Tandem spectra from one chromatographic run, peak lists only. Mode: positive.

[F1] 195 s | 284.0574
67.055, 2 | 72.938, 1 | 83.049, 2 | 90.948, 2 | 95.049, 1 | 109.101, 2 | 128.963, 1 | 154.123, 2 |
186.149, 21 | 187.005, 7 | 223.004, 1 | 225.021, 7 | 243.031, 12 | 261.042, 100 | 262.046, 5 | 275.056, 3 |
279.053, 2 | 284.057, 19

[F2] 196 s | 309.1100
69.045, 3 | 73.029, 2 | 83.086, 2 | 84.960, 2 | 114.049, 2 | 209.050, 2 | 227.059, 40 | 245.048, 5 |
245.069, 100 | 250.075, 3 | 259.085, 4 | 263.080, 41 | 268.085, 19 | 286.096, 4 | 296.807, 2

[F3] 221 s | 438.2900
89.060, 1 | 95.943, 1 | 120.993, 1 | 246.222, 2 | 274.216, 43 | 292.226, 8 | 420.277, 2 | 438.285, 100

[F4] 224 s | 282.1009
70.958, 3 | 72.937, 3 | 121.101, 2 | 130.978, 2 | 149.133, 2 | 172.989, 2 | 185.049, 2 | 193.029, 2 |
241.052, 14 | 241.074, 8 | 257.047, 2 | 258.939, 2 | 259.062, 100 | 259.086, 11 | 260.065, 2 | 263.163, 2 |
273.079, 6 | 277.098, 6

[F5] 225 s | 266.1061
56.020, 2 | 81.070, 3 | 95.049, 3 | 124.008, 3 | 225.080, 12 | 243.090, 100 | 244.094, 3 | 261.101, 27 |
266.108, 23

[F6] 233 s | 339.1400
80.974, 5 | 288.195, 11 | 320.222, 100 | 321.225, 41 | 339.141, 92

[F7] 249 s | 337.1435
84.960, 2 | 199.063, 3 | 225.079, 3 | 232.929, 2 | 237.080, 3 | 255.090, 31 | 273.101, 100 | 274.107, 2 |
291.111, 72 | 292.116, 2 | 296.117, 20 | 305.055, 2 | 305.126, 2 | 314.126, 14

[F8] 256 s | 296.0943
69.045, 2 | 84.960, 28 | 158.928, 20 | 158.939, 3 | 176.938, 12 | 186.923, 17 | 204.933, 23 | 207.137, 3 |
214.917, 18 | 222.944, 6 | 232.928, 100 | 246.944, 3 | 250.939, 52 | 255.944, 24 | 273.080, 22 | 273.954, 6 |
296.096, 3

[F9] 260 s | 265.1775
57.070, 3 | 81.070, 7 | 89.060, 5 | 95.086, 4 | 100.093, 4 | 133.928, 3 | 151.112, 4 | 163.112, 4 |
232.169, 7 | 265.178, 100

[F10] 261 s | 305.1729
83.086, 5 | 84.960, 25 | 94.069, 5 | 175.109, 5 | 195.146, 6 | 240.868, 5 | 240.910, 6 | 288.236, 7 |
305.173, 100

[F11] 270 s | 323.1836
74.931, 13 | 95.070, 7 | 254.834, 10 | 277.853, 8 | 290.211, 90 | 291.216, 36 | 304.226, 19 | 305.231, 15 |
323.183, 100

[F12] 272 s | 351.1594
80.948, 1 | 138.874, 1 | 239.096, 2 | 251.095, 5 | 262.110, 1 | 269.106, 38 | 287.117, 100 | 288.120, 6 |
292.122, 2 | 301.134, 2 | 305.127, 86 | 306.130, 5 | 310.133, 23 | 319.145, 1 | 328.144, 9

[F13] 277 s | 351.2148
75.890, 5 | 90.018, 5 | 105.109, 6 | 166.880, 5 | 333.205, 6 | 351.215, 100

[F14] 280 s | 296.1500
81.070, 4 | 84.960, 23 | 95.085, 3 | 158.928, 27 | 176.939, 13 | 186.922, 21 | 188.130, 3 | 204.933, 26 |
214.917, 19 | 222.944, 5 | 227.950, 3 | 232.928, 100 | 246.944, 3 | 250.939, 40 | 255.944, 22 | 273.953, 5 |
277.214, 3 | 291.146, 4

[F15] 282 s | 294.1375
67.055, 2 | 69.045, 2 | 79.054, 1 | 81.070, 2 | 84.960, 6 | 93.070, 2 | 95.086, 2 | 107.086, 1 |
109.101, 1 | 225.116, 2 | 252.973, 2 | 253.110, 14 | 271.122, 100 | 272.125, 6 | 276.232, 5 | 285.139, 2 |
289.132, 31 | 294.137, 29

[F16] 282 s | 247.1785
124.087, 32 | 182.956, 31 | 224.928, 9 | 247.178, 100

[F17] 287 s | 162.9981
80.931, 8 | 80.945, 7 | 82.014, 30 | 93.070, 2 | 98.956, 2 | 100.024, 100 | 114.040, 2 | 116.966, 8 |
118.035, 26 | 121.101, 4 | 121.958, 53 | 122.061, 2 | 123.040, 21 | 139.969, 7 | 139.982, 32 | 140.030, 20 |
140.973, 5 | 141.051, 8

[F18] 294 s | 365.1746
126.052, 10 | 206.929, 3 | 227.096, 5 | 240.232, 5 | 253.111, 6 | 262.214, 9 | 265.111, 8 | 283.121, 35 |
301.132, 96 | 302.135, 7 | 306.138, 3 | 307.271, 13 | 315.147, 2 | 319.143, 100 | 320.146, 7 | 324.148, 23 |
333.159, 3 | 342.159, 16

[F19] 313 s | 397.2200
52.025, 2 | 356.221, 2 | 379.315, 23 | 397.220, 100

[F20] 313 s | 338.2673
84.960, 7 | 102.854, 3 | 146.151, 3 | 232.929, 21 | 255.945, 4 | 315.148, 6 | 333.157, 4 | 338.268, 100

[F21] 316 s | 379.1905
145.863, 1 | 207.153, 1 | 241.111, 2 | 267.127, 7 | 279.127, 9 | 285.138, 2 | 297.137, 41 | 298.139, 2 |
315.148, 100 | 316.151, 7 | 320.155, 2 | 329.164, 2 | 333.158, 95 | 334.162, 6 | 338.164, 24 | 339.163, 1 |
347.174, 6 | 356.174, 14

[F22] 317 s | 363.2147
117.049, 6 | 363.215, 100

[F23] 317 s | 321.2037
57.984, 2 | 67.054, 3 | 95.085, 3 | 137.059, 3 | 188.825, 4 | 209.150, 5 | 234.875, 4 | 288.232, 6 |
321.203, 100

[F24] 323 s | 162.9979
80.931, 13 | 80.945, 6 | 82.014, 33 | 100.024, 100 | 107.086, 4 | 113.964, 6 | 114.040, 4 | 116.966, 5 |
118.035, 33 | 121.958, 64 | 122.071, 5 | 123.040, 25 | 139.969, 9 | 139.982, 21 | 140.030, 15 | 140.972, 9 |
141.050, 7 | 145.039, 2

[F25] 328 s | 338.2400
81.993, 8 | 84.960, 20 | 214.918, 10 | 232.928, 44 | 250.848, 11 | 250.938, 15 | 255.944, 11 | 264.855, 10 |
338.237, 100

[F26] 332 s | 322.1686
57.070, 3 | 84.960, 4 | 95.086, 4 | 281.142, 29 | 299.153, 100 | 300.157, 4 | 304.230, 3 | 317.163, 30 |
322.169, 36

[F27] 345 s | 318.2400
63.963, 2 | 84.960, 6 | 95.085, 3 | 213.080, 4 | 230.882, 13 | 244.859, 3 | 253.898, 5 | 254.844, 5 |
255.127, 4 | 270.278, 6 | 272.855, 15 | 295.870, 3 | 318.241, 100

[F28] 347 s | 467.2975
175.186, 6 | 273.898, 6 | 328.278, 7 | 366.288, 7 | 403.145, 7 | 417.145, 8 | 461.124, 7 | 467.298, 100

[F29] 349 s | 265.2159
67.055, 24 | 69.070, 10 | 71.049, 7 | 81.070, 38 | 85.065, 7 | 93.070, 19 | 95.086, 50 | 97.065, 26 |
99.081, 7 | 107.086, 38 | 109.101, 34 | 121.101, 12 | 123.117, 7 | 125.096, 7 | 135.117, 10 | 149.133, 6 |
247.207, 7 | 265.214, 100

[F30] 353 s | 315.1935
71.046, 6 | 75.052, 6 | 79.054, 8 | 80.104, 6 | 81.070, 7 | 84.960, 17 | 95.086, 7 | 210.949, 7 |
232.889, 8 | 315.192, 100

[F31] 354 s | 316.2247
52.948, 5 | 83.086, 7 | 95.085, 7 | 123.117, 7 | 148.828, 6 | 187.100, 7 | 188.063, 7 | 224.157, 7 |
268.777, 7 | 316.225, 100

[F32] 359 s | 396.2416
84.960, 4 | 214.774, 3 | 229.244, 3 | 337.204, 24 | 355.215, 100 | 356.219, 6 | 373.227, 55 | 379.313, 18 |
396.242, 30

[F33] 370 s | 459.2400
65.051, 2 | 113.964, 3 | 277.216, 12 | 342.274, 3 | 369.451, 3 | 459.235, 100

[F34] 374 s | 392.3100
149.023, 5 | 292.946, 3 | 293.178, 32 | 311.189, 100 | 327.184, 4 | 328.053, 3 | 328.188, 4 | 329.200, 91 |
334.205, 7 | 346.351, 3 | 347.210, 7 | 351.185, 4 | 352.217, 31 | 392.313, 67

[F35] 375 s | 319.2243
56.965, 1 | 112.096, 1 | 113.886, 1 | 141.954, 1 | 169.804, 1 | 215.156, 1 | 232.875, 2 | 237.116, 1 |
254.843, 2 | 255.127, 14 | 272.853, 4 | 273.137, 9 | 278.142, 3 | 319.221, 100

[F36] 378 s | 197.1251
56.965, 3 | 72.937, 31 | 73.938, 8 | 74.931, 13 | 74.938, 8 | 90.948, 8 | 91.054, 15 | 97.991, 4 |
113.964, 100 | 114.966, 40 | 115.964, 87 | 127.979, 3 | 131.974, 32 | 132.977, 15 | 133.975, 23 | 154.990, 21 |
155.992, 14 | 156.991, 15

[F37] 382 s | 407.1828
61.094, 1 | 64.932, 1 | 81.070, 1 | 223.234, 1 | 296.720, 2 | 323.130, 2 | 325.146, 30 | 343.157, 35 |
344.159, 2 | 366.173, 15 | 384.159, 2 | 407.183, 100

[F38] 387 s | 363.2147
54.921, 6 | 112.904, 8 | 157.854, 7 | 179.056, 8 | 285.233, 8 | 363.212, 100

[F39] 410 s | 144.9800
62.930, 22 | 81.015, 1 | 103.956, 14 | 121.966, 100 | 122.019, 2 | 122.970, 1 | 131.962, 2 | 135.982, 2 |
144.982, 14

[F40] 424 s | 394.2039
57.070, 6 | 58.947, 2 | 107.086, 3 | 170.093, 3 | 263.316, 3 | 351.162, 19 | 353.177, 99 | 354.180, 14 |
369.173, 5 | 371.188, 100 | 372.191, 6 | 385.203, 13 | 394.205, 43

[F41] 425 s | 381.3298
69.006, 3 | 79.016, 4 | 119.085, 7 | 129.048, 17 | 145.043, 22 | 218.778, 4 | 282.186, 4 | 321.210, 9 |
322.212, 4 | 334.899, 5 | 339.220, 18 | 340.224, 9 | 363.242, 4 | 381.329, 100

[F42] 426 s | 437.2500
187.026, 3 | 229.052, 5 | 241.111, 3 | 333.152, 6 | 335.166, 26 | 337.182, 100 | 338.186, 9 | 353.178, 3 |
354.181, 3 | 355.193, 75 | 356.195, 7 | 369.209, 4 | 372.189, 2 | 373.188, 14 | 378.211, 36 | 379.209, 7 |
396.208, 6 | 397.180, 6

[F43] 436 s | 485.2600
183.122, 3 | 449.288, 100 | 450.291, 15 | 485.264, 19

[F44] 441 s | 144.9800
62.929, 23 | 80.939, 1 | 103.956, 18 | 121.966, 100 | 122.970, 1 | 131.962, 3 | 135.982, 1 | 144.982, 14

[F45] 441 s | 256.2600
57.070, 8 | 75.026, 5 | 88.076, 11 | 95.875, 4 | 120.095, 4 | 140.068, 10 | 150.883, 5 | 256.263, 100

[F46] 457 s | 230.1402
148.088, 20 | 157.116, 13 | 166.121, 42 | 168.123, 27 | 175.126, 13 | 177.127, 78 | 186.132, 14 | 188.119, 11 |
189.115, 9 | 189.137, 8 | 211.127, 11 | 212.129, 8 | 230.142, 100

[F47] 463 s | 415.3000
89.060, 2 | 119.085, 2 | 263.047, 3 | 319.109, 3 | 363.160, 2 | 374.304, 4 | 375.170, 6 | 376.318, 100 |
377.322, 58 | 378.325, 17

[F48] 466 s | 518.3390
57.070, 16 | 81.992, 3 | 114.025, 5 | 149.185, 3 | 253.879, 3 | 263.047, 12 | 319.110, 41 | 352.255, 4 |
353.261, 4 | 359.370, 3 | 375.172, 100 | 376.171, 4 | 398.408, 3 | 431.235, 40 | 432.242, 4 | 445.239, 3 |
487.294, 32 | 518.339, 6

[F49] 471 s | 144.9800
62.929, 22 | 103.956, 21 | 121.966, 100 | 122.970, 1 | 131.962, 3 | 135.982, 1 | 144.982, 13

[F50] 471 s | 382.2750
80.948, 5 | 129.047, 35 | 145.043, 35 | 163.832, 5 | 218.869, 5 | 258.864, 6 | 276.876, 5 | 336.895, 25 |
363.318, 7 | 364.320, 5 | 382.275, 100

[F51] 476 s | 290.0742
80.948, 9 | 85.053, 7 | 99.893, 8 | 150.993, 7 | 163.018, 8 | 190.771, 7 | 265.043, 32 | 267.059, 100 |
290.075, 48

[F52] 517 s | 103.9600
58.066, 72 | 60.081, 100 | 61.040, 6 | 62.929, 46

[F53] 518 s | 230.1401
147.091, 4 | 148.087, 29 | 149.071, 3 | 149.082, 4 | 172.087, 6 | 187.099, 4 | 189.113, 17 | 190.096, 4 |
211.126, 18 | 212.129, 4 | 230.142, 100

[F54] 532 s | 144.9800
62.929, 23 | 103.956, 23 | 121.966, 100 | 122.970, 1 | 131.962, 4 | 135.982, 1 | 144.982, 12

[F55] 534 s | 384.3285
80.948, 15 | 92.053, 13 | 94.121, 1 | 337.894, 2 | 384.329, 100

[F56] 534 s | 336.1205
80.948, 7 | 81.070, 10 | 83.086, 7 | 83.918, 5 | 90.977, 6 | 95.085, 6 | 109.101, 7 | 218.869, 18 |
224.917, 6 | 319.299, 10 | 329.745, 8 | 336.120, 100

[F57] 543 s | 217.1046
80.948, 5 | 94.900, 4 | 133.930, 8 | 134.071, 2 | 135.066, 2 | 135.926, 36 | 151.940, 11 | 152.940, 3 |
153.937, 46 | 167.952, 1 | 171.948, 3 | 174.956, 5 | 175.098, 3 | 175.956, 1 | 176.081, 3 | 176.118, 1 |
176.953, 19 | 217.105, 100

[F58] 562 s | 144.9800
62.929, 21 | 103.956, 21 | 121.966, 100 | 122.970, 1 | 131.962, 3 | 135.982, 1 | 144.982, 13

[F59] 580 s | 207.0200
84.946, 1 | 115.964, 100 | 116.972, 4 | 129.980, 2 | 133.975, 22 | 138.980, 2 | 139.988, 1 | 142.975, 2 |
156.991, 18 | 165.114, 1 | 165.991, 7 | 184.002, 9 | 207.018, 5

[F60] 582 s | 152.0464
78.999, 8 | 83.048, 2 | 88.004, 100 | 89.002, 23 | 95.012, 6 | 97.010, 26 | 98.007, 6 | 100.014, 10 |
109.015, 4 | 111.020, 86 | 112.018, 18 | 115.964, 16 | 116.972, 5 | 117.959, 3 | 133.975, 10 | 138.980, 9 |
139.988, 2 | 140.975, 2

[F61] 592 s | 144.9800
62.930, 22 | 103.956, 19 | 121.966, 100 | 122.970, 1 | 131.962, 3 | 135.982, 1 | 144.982, 15

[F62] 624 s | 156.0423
72.937, 3 | 73.954, 3 | 74.097, 17 | 74.938, 23 | 91.001, 13 | 91.964, 4 | 92.948, 7 | 100.006, 2 |
112.012, 4 | 113.964, 4 | 114.016, 12 | 114.091, 3 | 114.980, 2 | 115.964, 65 | 130.063, 18 | 132.991, 3 |
133.975, 12 | 156.042, 100

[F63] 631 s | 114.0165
50.924, 40 | 64.961, 40 | 72.081, 47 | 74.097, 100 | 79.055, 49 | 83.061, 69 | 90.001, 48 | 91.001, 47 |
96.081, 78

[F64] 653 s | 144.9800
62.929, 23 | 103.956, 22 | 121.966, 100 | 122.970, 1 | 131.962, 3 | 135.982, 1 | 144.982, 14

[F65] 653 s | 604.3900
55.986, 4 | 87.044, 30 | 110.095, 6 | 115.964, 21 | 121.065, 9 | 177.127, 100 | 207.102, 57 | 263.164, 57 |
279.924, 5

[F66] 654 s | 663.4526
57.071, 29 | 59.050, 8 | 63.884, 3 | 115.964, 8 | 147.115, 6 | 200.973, 4 | 243.116, 4 | 290.184, 4 |
327.078, 38 | 346.333, 5 | 383.140, 47 | 439.204, 73 | 495.266, 100 | 496.271, 7 | 551.331, 47 | 552.329, 7 |
607.395, 28

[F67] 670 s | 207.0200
84.946, 2 | 102.956, 1 | 115.964, 100 | 116.972, 5 | 129.980, 2 | 133.975, 20 | 138.980, 2 | 139.988, 1 |
142.975, 2 | 156.991, 18 | 165.991, 6 | 184.002, 10 | 207.018, 5

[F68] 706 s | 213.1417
62.929, 2 | 109.076, 6 | 129.048, 9 | 131.027, 2 | 145.043, 11 | 148.977, 7 | 149.940, 3 | 162.993, 25 |
170.191, 2 | 173.013, 3 | 179.100, 2 | 186.009, 5 | 190.988, 9 | 191.024, 100 | 195.131, 7 | 197.110, 3 |
205.039, 3 | 213.142, 29

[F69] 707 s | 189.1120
64.928, 23 | 105.954, 9 | 106.957, 3 | 121.966, 3 | 123.964, 100 | 124.968, 35 | 138.993, 6 | 146.980, 34 |
147.984, 21 | 148.087, 13 | 149.071, 3 | 149.082, 4 | 164.991, 12 | 165.995, 19 | 167.024, 46 | 172.087, 18 |
173.081, 3 | 189.114, 42

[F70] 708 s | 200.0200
62.929, 2 | 76.933, 2 | 90.977, 4 | 91.054, 5 | 92.058, 4 | 95.060, 2 | 115.964, 1 | 117.960, 17 |
135.970, 3 | 148.977, 2 | 155.975, 2 | 158.986, 2 | 158.998, 2 | 177.008, 100 | 177.957, 2 | 178.004, 3 |
187.003, 2 | 191.024, 2

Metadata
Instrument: Q Exactive
Run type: blank
Method: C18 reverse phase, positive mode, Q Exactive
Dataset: ONR Primary - plasma
MassIVE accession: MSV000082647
